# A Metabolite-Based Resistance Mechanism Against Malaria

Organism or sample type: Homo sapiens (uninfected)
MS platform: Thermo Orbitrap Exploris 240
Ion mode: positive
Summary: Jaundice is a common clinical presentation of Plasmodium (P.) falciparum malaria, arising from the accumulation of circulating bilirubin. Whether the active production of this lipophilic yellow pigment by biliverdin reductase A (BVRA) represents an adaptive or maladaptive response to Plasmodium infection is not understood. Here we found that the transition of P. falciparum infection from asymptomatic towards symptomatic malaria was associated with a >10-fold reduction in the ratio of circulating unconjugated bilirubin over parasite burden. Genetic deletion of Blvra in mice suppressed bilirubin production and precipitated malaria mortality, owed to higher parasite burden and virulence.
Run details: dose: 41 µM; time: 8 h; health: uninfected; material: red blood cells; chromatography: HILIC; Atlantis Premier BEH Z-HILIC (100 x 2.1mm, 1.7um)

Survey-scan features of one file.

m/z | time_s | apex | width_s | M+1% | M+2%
891.5262 | 901 | 1.0e5 | 14 | - | -
892.4707 | 901 | 9.3e4 | 8 | - | -
888.4089 | 901 | 8.6e4 | 14 | - | -
798.2631 | 902 | 2.3e5 | 6 | - | -
798.0526 | 902 | 2.1e5 | 10 | - | -
721.0963 | 902 | 2.0e5 | 12 | - | -
797.6323 | 902 | 1.7e5 | 6 | - | -
892.7617 | 902 | 1.2e5 | 12 | - | -
840.0541 | 902 | 9.7e4 | 8 | - | -
804.5240 | 902 | 7.6e4 | 8 | - | -
779.3358 | 902 | 7.4e4 | 4 | - | -
849.7164 | 902 | 7.2e4 | 14 | - | -
842.6657 | 903 | 1.9e5 | 9 | 64 | -
799.6839 | 903 | 1.3e5 | 22 | - | -
756.3999 | 903 | 1.2e5 | 11 | - | -
892.5878 | 903 | 8.8e4 | 8 | - | -
894.3487 | 904 | 1.5e5 | 12 | - | -
844.7736 | 904 | 1.4e5 | 18 | - | -
887.3493 | 904 | 1.3e5 | 15 | - | -
838.1640 | 905 | 1.9e5 | 4 | - | -
858.3382 | 905 | 1.4e5 | 18 | - | -
795.5261 | 905 | 1.3e5 | 9 | - | -
887.8790 | 905 | 1.2e5 | 18 | - | -
858.2814 | 905 | 1.2e5 | 21 | - | -
891.3507 | 905 | 1.1e5 | 8 | - | -
886.3495 | 905 | 1.0e5 | 23 | - | -
848.8843 | 905 | 1.0e5 | 11 | 127 | -
843.1088 | 905 | 9.4e4 | 6 | - | -
754.4478 | 905 | 8.8e4 | 9 | - | -
795.2623 | 905 | 8.1e4 | 15 | - | -
843.3301 | 906 | 1.9e5 | 7 | - | -
894.2307 | 906 | 1.8e5 | 8 | - | -
891.8810 | 906 | 1.6e5 | 12 | - | -
882.4641 | 906 | 1.3e5 | 6 | - | -
813.1615 | 906 | 1.2e5 | 8 | - | -
896.9386 | 906 | 1.0e5 | 12 | - | -
798.5247 | 906 | 8.6e4 | 6 | - | -
756.5502 | 907 | 2.1e5 | 5 | - | -
889.5279 | 907 | 1.5e5 | 8 | - | -
850.1115 | 907 | 1.5e5 | 5 | - | -
837.1053 | 907 | 1.3e5 | 14 | - | -
765.4556 | 907 | 1.1e5 | 6 | - | -
857.1676 | 907 | 1.1e5 | 27 | - | -
839.8327 | 907 | 1.1e5 | 6 | - | -
846.3849 | 907 | 8.7e4 | 16 | - | -
303.8832 | 908 | 1.6e5 | 5 | - | -
494.8109 | 908 | 1.5e5 | 5 | - | -
158.9610 | 908 | 1.5e5 | 10 | - | -
759.1503 | 908 | 1.4e5 | 15 | 112 | -
758.4993 | 908 | 1.2e5 | 11 | - | -
887.4663 | 908 | 1.2e5 | 15 | - | -
794.2624 | 908 | 1.0e5 | 8 | - | -
837.4404 | 909 | 9.6e4 | 12 | - | -
796.2622 | 910 | 4.2e5 | 4 | - | -
756.4998 | 910 | 2.1e5 | 6 | - | -
844.0526 | 910 | 2.0e5 | 17 | - | -
805.5294 | 910 | 1.7e5 | 27 | - | -
796.5255 | 910 | 1.5e5 | 6 | - | -
842.9446 | 910 | 1.4e5 | 21 | 110 | -
793.8922 | 910 | 1.3e5 | 8 | - | -
890.1774 | 910 | 1.3e5 | 11 | - | -
795.6839 | 910 | 1.2e5 | 17 | - | -
793.2078 | 910 | 1.0e5 | 6 | - | -
758.3015 | 910 | 7.5e4 | 8 | - | -
886.4099 | 910 | 7.0e4 | 7 | - | -
721.0484 | 910 | 2.3e5 | 6 | - | -
756.4497 | 910 | 1.6e5 | 16 | 49 | -
723.1435 | 910 | 1.3e5 | 10 | - | -
779.3355 | 910 | 1.0e5 | 7 | - | -
251.1850 | 910 | 8.2e4 | 328 | - | -
98.9810 | 910 | 6.6e4 | 9 | - | -
888.1142 | 911 | 2.4e5 | 6 | - | -
758.0012 | 911 | 2.0e5 | 8 | - | -
839.4977 | 911 | 1.8e5 | 11 | - | -
688.5473 | 911 | 1.5e5 | 4 | - | -
805.4767 | 911 | 1.4e5 | 8 | - | -
857.7678 | 911 | 1.2e5 | 28 | - | -
795.9986 | 911 | 9.6e4 | 5 | - | -
845.9978 | 911 | 9.4e4 | 6 | - | -
858.2264 | 911 | 8.8e4 | 14 | - | -
894.0534 | 912 | 2.3e5 | 15 | - | -
888.4690 | 912 | 1.7e5 | 14 | - | -
888.7039 | 912 | 1.4e5 | 8 | - | -
892.8202 | 912 | 1.3e5 | 9 | - | -
887.1149 | 912 | 1.3e5 | 7 | - | -
846.2702 | 912 | 9.1e4 | 12 | - | -
886.4708 | 912 | 9.0e4 | 6 | - | -
795.0529 | 913 | 1.8e5 | 7 | - | -
758.1997 | 913 | 1.6e5 | 7 | - | -
758.5505 | 913 | 1.3e5 | 14 | - | -
839.3322 | 913 | 1.2e5 | 9 | - | -
802.4710 | 913 | 9.7e4 | 6 | - | -
892.1754 | 914 | 2.9e5 | 4 | - | -
798.8936 | 914 | 1.8e5 | 10 | - | -
721.5741 | 914 | 1.7e5 | 8 | - | -
892.1158 | 914 | 1.5e5 | 15 | - | -
759.7508 | 914 | 1.2e5 | 12 | - | -
836.8300 | 914 | 1.0e5 | 10 | 103 | -
837.0533 | 914 | 9.7e4 | 6 | - | -
813.2148 | 914 | 9.1e4 | 17 | - | -
757.6514 | 915 | 1.8e5 | 22 | - | -
799.6838 | 915 | 1.7e5 | 10 | - | -
886.5876 | 916 | 1.2e5 | 11 | - | -
844.9409 | 916 | 1.2e5 | 9 | - | -
886.5272 | 916 | 9.7e4 | 20 | - | -
894.5266 | 916 | 8.8e4 | 7 | - | -
793.9963 | 917 | 2.3e5 | 6 | - | -
798.1576 | 917 | 2.0e5 | 16 | - | -
838.2743 | 917 | 2.0e5 | 14 | - | -
723.2875 | 917 | 1.9e5 | 9 | - | -
894.1713 | 917 | 1.9e5 | 23 | - | -
840.0551 | 917 | 1.7e5 | 17 | - | -
896.2891 | 917 | 1.4e5 | 20 | - | -
798.6315 | 917 | 1.0e5 | 6 | - | -
895.5842 | 917 | 8.4e4 | 9 | - | -
405.0088 | 918 | 4.4e5 | 11 | - | -
891.2934 | 918 | 4.2e5 | 7 | - | -
125.9860 | 918 | 3.6e5 | 245 | - | -
796.4202 | 918 | 3.2e5 | 9 | - | -
892.2341 | 918 | 2.9e5 | 13 | - | -
757.7020 | 918 | 2.7e5 | 5 | - | -
889.5267 | 918 | 2.2e5 | 7 | - | -
759.2008 | 918 | 2.2e5 | 11 | - | -
794.1016 | 918 | 2.0e5 | 14 | - | -
837.2742 | 918 | 1.9e5 | 6 | - | -
885.4654 | 918 | 1.5e5 | 13 | - | -
846.5516 | 918 | 1.5e5 | 11 | - | -
847.1626 | 918 | 1.5e5 | 28 | - | -
872.7243 | 918 | 1.4e5 | 5 | - | -
723.1442 | 918 | 1.4e5 | 5 | - | -
758.2491 | 918 | 1.3e5 | 5 | - | -
848.2181 | 918 | 1.1e5 | 16 | - | -
758.0503 | 918 | 1.1e5 | 5 | - | -
845.0529 | 918 | 9.5e4 | 7 | - | -
893.2937 | 919 | 2.9e5 | 5 | - | -
794.9991 | 919 | 2.3e5 | 9 | - | -
850.3923 | 919 | 1.9e5 | 7 | - | -
422.0354 | 919 | 1.8e5 | 9 | - | -
858.3935 | 919 | 1.6e5 | 14 | - | -
892.3513 | 919 | 1.6e5 | 22 | - | -
891.5279 | 919 | 1.5e5 | 10 | - | -
887.9386 | 919 | 1.4e5 | 5 | - | -
842.9987 | 919 | 1.3e5 | 14 | - | -
857.8691 | 919 | 1.2e5 | 10 | - | -
892.7597 | 919 | 1.2e5 | 8 | - | -
893.5864 | 919 | 9.9e4 | 19 | - | -
802.5775 | 919 | 9.2e4 | 10 | - | -
114.0659 | 920 | 3.7e5 | 281 | - | -
799.8910 | 920 | 2.4e5 | 29 | - | -
838.0521 | 920 | 2.2e5 | 24 | - | -
758.4505 | 920 | 1.8e5 | 8 | - | -
893.4694 | 920 | 1.7e5 | 10 | - | -
795.5780 | 920 | 1.5e5 | 13 | - | -
839.8873 | 920 | 1.3e5 | 25 | - | -
760.0483 | 920 | 1.2e5 | 8 | - | -
845.6619 | 920 | 1.1e5 | 10 | 123 | -
889.0583 | 920 | 9.7e4 | 5 | - | -
836.4402 | 920 | 9.6e4 | 7 | - | -
166.0859 | 920 | 8.6e4 | 6 | - | -
888.9969 | 920 | 8.5e4 | 4 | - | -
61.0395 | 920 | 8.4e4 | 134 | - | -
799.5798 | 921 | 3.0e5 | 15 | - | -
721.5262 | 921 | 2.8e5 | 5 | - | -
840.1091 | 921 | 2.7e5 | 5 | - | -
589.0433 | 921 | 2.4e5 | 10 | - | -
759.3011 | 921 | 2.4e5 | 14 | - | -
837.8300 | 921 | 2.2e5 | 7 | - | -
800.3141 | 921 | 1.7e5 | 22 | - | -
896.9357 | 921 | 1.1e5 | 7 | - | -
896.8201 | 921 | 1.8e5 | 17 | - | -
838.4976 | 921 | 1.7e5 | 17 | - | -
837.1638 | 921 | 1.4e5 | 14 | - | -
836.2751 | 921 | 1.2e5 | 8 | - | -
849.9383 | 921 | 9.9e4 | 6 | - | -
840.3876 | 922 | 4.5e5 | 6 | - | -
721.0967 | 922 | 2.8e5 | 7 | - | -
794.6310 | 922 | 2.7e5 | 10 | - | -
794.8931 | 922 | 2.2e5 | 26 | - | -
891.4108 | 922 | 2.2e5 | 20 | - | -
796.5791 | 922 | 2.2e5 | 8 | - | -
887.3500 | 922 | 2.1e5 | 14 | - | -
839.3311 | 922 | 1.8e5 | 4 | - | -
838.5522 | 922 | 1.6e5 | 7 | - | -
794.2092 | 922 | 1.5e5 | 11 | - | -
798.5273 | 922 | 1.3e5 | 13 | - | -
794.4203 | 922 | 1.2e5 | 10 | - | -
794.2633 | 922 | 1.2e5 | 9 | - | -
858.1145 | 922 | 1.0e5 | 7 | - | -
840.7764 | 923 | 2.1e5 | 12 | - | -
756.3998 | 923 | 1.9e5 | 7 | - | -
837.3865 | 923 | 1.6e5 | 5 | - | -
795.1581 | 923 | 1.0e5 | 5 | - | -
844.8290 | 923 | 1.0e5 | 4 | - | -
798.7356 | 923 | 8.6e4 | 7 | - | -
842.1662 | 924 | 3.2e5 | 19 | - | -
857.1673 | 924 | 2.1e5 | 4 | 76 | -
887.1733 | 924 | 2.1e5 | 9 | - | -
842.8318 | 924 | 2.0e5 | 15 | - | -
805.6351 | 924 | 1.8e5 | 16 | - | -
893.6418 | 924 | 1.7e5 | 17 | - | -
896.3485 | 924 | 1.7e5 | 15 | - | -
888.7633 | 924 | 1.6e5 | 15 | - | -
850.5038 | 924 | 1.5e5 | 25 | - | -
795.2620 | 924 | 1.4e5 | 9 | - | -
843.1099 | 924 | 1.3e5 | 9 | - | -
800.5775 | 924 | 1.1e5 | 6 | - | -
836.3861 | 924 | 9.0e4 | 10 | - | -
688.6385 | 925 | 1.6e5 | 6 | - | -
850.0539 | 925 | 1.4e5 | 9 | - | -
887.2327 | 926 | 2.5e5 | 18 | - | -
885.5214 | 926 | 1.5e5 | 14 | - | -
779.3349 | 926 | 1.3e5 | 6 | - | -
151.0962 | 926 | 1.0e5 | 231 | - | -
838.8309 | 927 | 5.0e5 | 4 | - | -
837.1093 | 927 | 1.7e5 | 17 | - | -
888.8218 | 927 | 1.6e5 | 15 | - | -
813.2675 | 927 | 1.5e5 | 9 | - | -
801.2079 | 927 | 9.8e4 | 5 | - | -
800.1546 | 928 | 2.7e5 | 17 | - | -
839.7771 | 928 | 2.6e5 | 16 | - | -
798.9986 | 928 | 1.8e5 | 17 | - | -
805.6882 | 928 | 1.6e5 | 17 | - | -
842.9998 | 928 | 1.6e5 | 11 | - | -
857.7691 | 928 | 1.5e5 | 8 | - | -
845.0501 | 928 | 1.3e5 | 8 | - | -
889.2354 | 928 | 1.2e5 | 10 | - | -
886.3497 | 928 | 1.1e5 | 9 | - | -
185.9830 | 929 | 2.8e5 | 157 | - | -
794.0494 | 929 | 2.3e5 | 5 | - | -
844.7750 | 929 | 1.7e5 | 7 | - | -
839.2221 | 929 | 1.7e5 | 21 | - | -
846.3833 | 929 | 1.0e5 | 7 | - | -
888.7020 | 929 | 9.2e4 | 7 | - | -
721.2877 | 930 | 4.7e5 | 6 | - | -
892.1158 | 930 | 2.9e5 | 7 | - | -
839.0530 | 930 | 2.9e5 | 12 | - | -
894.4076 | 930 | 2.1e5 | 28 | - | -
839.6092 | 930 | 2.1e5 | 30 | - | -
798.3685 | 930 | 2.1e5 | 33 | - | -
723.2877 | 930 | 2.1e5 | 9 | - | -
850.1693 | 930 | 1.9e5 | 15 | - | -
723.3830 | 930 | 1.8e5 | 17 | - | -
886.5833 | 930 | 1.7e5 | 12 | - | -
794.5781 | 930 | 1.7e5 | 11 | - | -
885.7440 | 930 | 1.7e5 | 6 | - | -
795.9988 | 930 | 1.6e5 | 15 | - | -
845.8285 | 930 | 1.6e5 | 7 | - | -
849.5546 | 930 | 1.2e5 | 6 | - | -
892.4099 | 930 | 1.1e5 | 8 | - | -
887.2904 | 931 | 2.3e5 | 7 | - | -
795.5256 | 931 | 2.0e5 | 14 | - | -
758.0013 | 931 | 1.4e5 | 10 | - | -
758.3493 | 931 | 9.0e4 | 7 | - | -
759.2009 | 932 | 3.9e5 | 7 | - | -
888.9399 | 932 | 2.5e5 | 6 | - | -
844.5503 | 932 | 2.3e5 | 10 | - | -
793.9451 | 932 | 2.2e5 | 14 | - | -
892.2923 | 932 | 2.1e5 | 11 | - | -
837.1642 | 932 | 1.8e5 | 16 | - | -
759.9971 | 932 | 1.7e5 | 13 | - | -
889.1744 | 932 | 1.7e5 | 7 | - | -
887.8792 | 932 | 1.5e5 | 16 | - | -
837.2191 | 932 | 1.5e5 | 33 | - | -
798.9460 | 932 | 1.5e5 | 22 | - | -
793.3654 | 932 | 1.3e5 | 9 | - | -
88.5504 | 932 | 8.0e4 | 21 | - | -
86.0962 | 932 | 7.7e4 | 7 | - | -
721.3355 | 932 | 4.7e5 | 9 | - | -
799.6324 | 932 | 4.4e5 | 5 | - | -
892.0567 | 932 | 3.5e5 | 6 | - | -
896.5831 | 932 | 3.3e5 | 8 | - | -
888.1146 | 932 | 2.1e5 | 8 | - | -
894.5265 | 932 | 1.6e5 | 6 | - | -
798.8416 | 932 | 1.5e5 | 17 | - | -
844.7191 | 933 | 3.6e5 | 8 | - | -
885.4664 | 933 | 2.6e5 | 6 | - | -
688.5018 | 933 | 2.3e5 | 6 | - | -
688.5928 | 933 | 2.0e5 | 12 | - | -
846.6068 | 933 | 2.0e5 | 13 | - | -
802.4183 | 933 | 1.8e5 | 13 | - | -
887.7028 | 933 | 1.7e5 | 10 | - | -
885.6883 | 933 | 1.7e5 | 14 | - | -
839.2768 | 933 | 1.4e5 | 32 | - | -
759.8027 | 933 | 1.4e5 | 9 | - | -
893.5847 | 933 | 1.3e5 | 13 | - | -
849.3309 | 933 | 1.2e5 | 11 | - | -
795.4216 | 934 | 2.2e5 | 13 | - | -
795.1036 | 934 | 2.0e5 | 12 | - | -
893.7000 | 934 | 2.0e5 | 13 | - | -
890.1748 | 934 | 1.3e5 | 5 | - | -
798.4737 | 935 | 3.1e5 | 4 | - | -
892.9984 | 935 | 3.1e5 | 7 | - | -
858.2822 | 935 | 2.3e5 | 6 | - | -
837.3294 | 935 | 2.0e5 | 14 | - | -
837.4975 | 935 | 1.9e5 | 13 | - | -
794.3127 | 935 | 1.5e5 | 10 | - | -
758.6000 | 935 | 1.3e5 | 7 | - | -
792.3667 | 935 | 8.2e4 | 10 | - | -
799.4749 | 936 | 6.3e5 | 9 | - | -
842.6103 | 936 | 5.1e5 | 7 | - | -
843.4988 | 936 | 4.8e5 | 5 | - | -
888.3506 | 936 | 2.9e5 | 8 | 35 | -
844.6081 | 936 | 2.8e5 | 6 | - | -
839.6102 | 936 | 1.7e5 | 8 | - | -
757.5518 | 937 | 5.9e5 | 17 | - | -
889.9400 | 937 | 4.5e5 | 9 | - | -
795.6307 | 937 | 2.5e5 | 9 | - | -
840.8325 | 937 | 2.3e5 | 12 | - | -
842.7211 | 937 | 2.2e5 | 41 | 99 | -
840.7758 | 937 | 2.2e5 | 6 | - | -
797.7369 | 937 | 2.1e5 | 10 | 72 | -
889.5283 | 937 | 2.1e5 | 15 | - | -
885.4064 | 937 | 2.0e5 | 8 | 61 | -
843.2204 | 937 | 1.9e5 | 21 | - | -
844.8855 | 937 | 1.9e5 | 8 | - | -
886.4686 | 937 | 1.7e5 | 9 | - | -
800.4202 | 937 | 1.7e5 | 6 | - | -
837.4417 | 937 | 1.6e5 | 16 | - | -
800.3132 | 937 | 1.4e5 | 10 | - | -
850.5581 | 937 | 1.3e5 | 38 | - | -
846.1640 | 937 | 1.3e5 | 15 | - | -
723.1441 | 937 | 1.3e5 | 6 | 106 | -
799.9441 | 938 | 2.4e5 | 22 | - | -
757.8987 | 938 | 1.9e5 | 6 | - | -
758.1507 | 938 | 1.6e5 | 6 | - | -
847.9412 | 938 | 1.2e5 | 8 | - | -
298.1868 | 939 | 4.2e5 | 8 | - | -
844.7748 | 939 | 1.9e5 | 12 | - | -
858.1139 | 939 | 1.9e5 | 16 | - | -
837.3870 | 939 | 1.9e5 | 16 | - | -
813.1623 | 939 | 1.7e5 | 14 | - | -
794.3664 | 939 | 1.4e5 | 10 | - | -
813.4258 | 939 | 9.6e4 | 6 | - | -
794.9468 | 940 | 2.7e5 | 32 | - | -
756.5495 | 940 | 2.5e5 | 7 | - | -
894.3485 | 940 | 2.4e5 | 19 | - | -
839.7202 | 940 | 2.0e5 | 7 | - | -
797.6844 | 940 | 1.8e5 | 34 | 73 | -
893.8771 | 941 | 3.4e5 | 5 | - | -
893.9949 | 941 | 3.3e5 | 7 | - | -
796.6326 | 941 | 2.4e5 | 7 | 76 | 70
795.2626 | 941 | 1.8e5 | 9 | - | -
795.5767 | 941 | 1.7e5 | 14 | - | -
759.9478 | 941 | 1.6e5 | 6 | - | -
758.7013 | 941 | 1.3e5 | 8 | - | -
800.1017 | 942 | 2.6e5 | 6 | - | -
805.5305 | 942 | 2.1e5 | 21 | - | -
755.0997 | 942 | 1.8e5 | 7 | - | -
793.8402 | 942 | 1.7e5 | 6 | - | -
794.1572 | 942 | 1.5e5 | 9 | - | -
765.5027 | 942 | 9.4e4 | 10 | - | -
723.1917 | 943 | 1.4e5 | 6 | - | -
487.2125 | 943 | 1.3e5 | 4 | - | -
838.2739 | 943 | 4.3e5 | 6 | - | -
844.1066 | 943 | 3.5e5 | 9 | - | -
839.1090 | 943 | 2.6e5 | 20 | - | -
894.2897 | 943 | 2.1e5 | 13 | - | -
896.3479 | 943 | 1.8e5 | 6 | - | -
893.9361 | 944 | 4.2e5 | 27 | - | -
798.1579 | 944 | 3.1e5 | 10 | - | -
798.1055 | 944 | 2.7e5 | 7 | - | -
839.1640 | 944 | 2.5e5 | 29 | - | -
759.7003 | 944 | 2.3e5 | 7 | - | -
885.5768 | 944 | 2.0e5 | 13 | - | -
888.2322 | 945 | 4.2e5 | 18 | - | -
891.8813 | 945 | 4.1e5 | 9 | 60 | -
893.9947 | 945 | 3.1e5 | 54 | - | -
796.6839 | 945 | 3.1e5 | 6 | - | -
797.5804 | 945 | 2.8e5 | 13 | - | -
798.9456 | 945 | 2.4e5 | 8 | - | -
802.2087 | 945 | 2.3e5 | 11 | - | -
799.7335 | 945 | 2.1e5 | 8 | - | -
793.7882 | 945 | 1.6e5 | 15 | - | -
797.8945 | 946 | 5.0e5 | 4 | - | -
893.3527 | 946 | 5.0e5 | 15 | - | -
850.2802 | 946 | 4.5e5 | 11 | - | -
841.9439 | 946 | 4.1e5 | 6 | - | -
892.4106 | 946 | 3.8e5 | 6 | 78 | -
846.8306 | 946 | 3.1e5 | 15 | - | -
797.8420 | 946 | 3.0e5 | 6 | - | -
892.4700 | 946 | 3.0e5 | 4 | - | -
896.5246 | 946 | 2.8e5 | 14 | - | -
893.5280 | 946 | 2.8e5 | 6 | - | -
837.2197 | 946 | 2.7e5 | 5 | - | -
892.3515 | 946 | 2.5e5 | 8 | - | -
892.2928 | 946 | 2.5e5 | 22 | - | -
838.3863 | 946 | 2.5e5 | 18 | - | -
839.9993 | 946 | 2.4e5 | 20 | - | -
896.9965 | 946 | 2.2e5 | 9 | - | -
839.8320 | 946 | 2.2e5 | 27 | 170 | -
805.4242 | 946 | 1.7e5 | 17 | - | -
93.4574 | 946 | 1.4e5 | 55 | - | -
842.1106 | 947 | 4.8e5 | 8 | - | -
886.5825 | 947 | 2.1e5 | 6 | - | -
847.1071 | 947 | 2.1e5 | 30 | - | -
893.7590 | 947 | 1.9e5 | 47 | - | -
760.1478 | 947 | 1.8e5 | 8 | - | -
891.6461 | 948 | 6.2e5 | 12 | - | -
887.9984 | 948 | 4.8e5 | 11 | - | -
857.4682 | 948 | 3.8e5 | 18 | - | -
